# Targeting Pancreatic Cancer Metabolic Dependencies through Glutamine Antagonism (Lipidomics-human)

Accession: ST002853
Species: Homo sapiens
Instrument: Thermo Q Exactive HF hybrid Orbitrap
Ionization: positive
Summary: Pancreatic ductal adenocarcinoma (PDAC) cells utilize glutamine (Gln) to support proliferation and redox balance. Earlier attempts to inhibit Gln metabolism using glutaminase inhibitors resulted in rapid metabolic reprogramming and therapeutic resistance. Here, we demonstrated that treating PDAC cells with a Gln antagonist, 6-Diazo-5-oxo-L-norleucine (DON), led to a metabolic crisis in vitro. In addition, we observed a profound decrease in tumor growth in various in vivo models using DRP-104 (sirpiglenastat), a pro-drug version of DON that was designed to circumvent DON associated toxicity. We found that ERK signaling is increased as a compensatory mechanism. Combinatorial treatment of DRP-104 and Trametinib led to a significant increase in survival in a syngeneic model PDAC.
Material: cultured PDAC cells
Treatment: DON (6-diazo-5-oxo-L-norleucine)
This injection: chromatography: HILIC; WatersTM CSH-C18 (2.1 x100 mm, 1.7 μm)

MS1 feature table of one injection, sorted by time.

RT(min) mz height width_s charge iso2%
6.88 120.369 4.5e4 16 - -
6.88 172.133 4.3e4 19 - -
6.88 213.094 4.1e4 20 - -
6.88 578.154 3.3e4 10 - -
6.88 121.524 3.2e4 20 - -
6.88 121.486 3.1e4 11 - -
6.88 93.485 3.1e4 13 - -
6.88 273.021 3.0e4 20 - -
6.88 758.568 2.9e4 25 - -
6.88 106.065 2.8e4 7 - -
6.88 417.057 2.8e4 17 - -
6.88 199.180 2.6e4 20 - -
6.88 244.190 2.5e4 23 - -
6.88 100.094 2.3e4 11 - -
6.90 77.744 1.9e5 10 - -
6.90 369.111 1.7e5 17 1 -
6.90 114.073 1.7e5 12 - -
6.90 93.070 1.6e5 19 - -
6.90 77.778 1.2e5 10 - -
6.90 485.974 1.2e5 20 - -
6.90 165.579 1.2e5 10 - -
6.90 121.494 1.2e5 10 - -
6.90 77.767 1.2e5 5 - -
6.90 105.070 1.1e5 15 - -
6.90 166.596 1.1e5 16 - -
6.90 119.769 1.0e5 17 - -
6.90 120.394 1.0e5 16 - -
6.90 207.113 9.6e4 14 - -
6.90 148.076 9.0e4 16 - -
6.90 220.077 9.0e4 21 - -
6.90 198.095 8.6e4 16 - -
6.90 270.108 8.6e4 20 - -
6.90 286.086 7.9e4 17 - -
6.90 88.076 7.0e4 18 - -
6.90 110.078 6.2e4 17 - -
6.90 77.773 5.5e4 6 - -
6.90 121.520 5.3e4 11 - -
6.90 485.804 5.2e4 11 - -
6.90 121.528 4.8e4 8 - -
6.90 127.098 4.8e4 14 - -
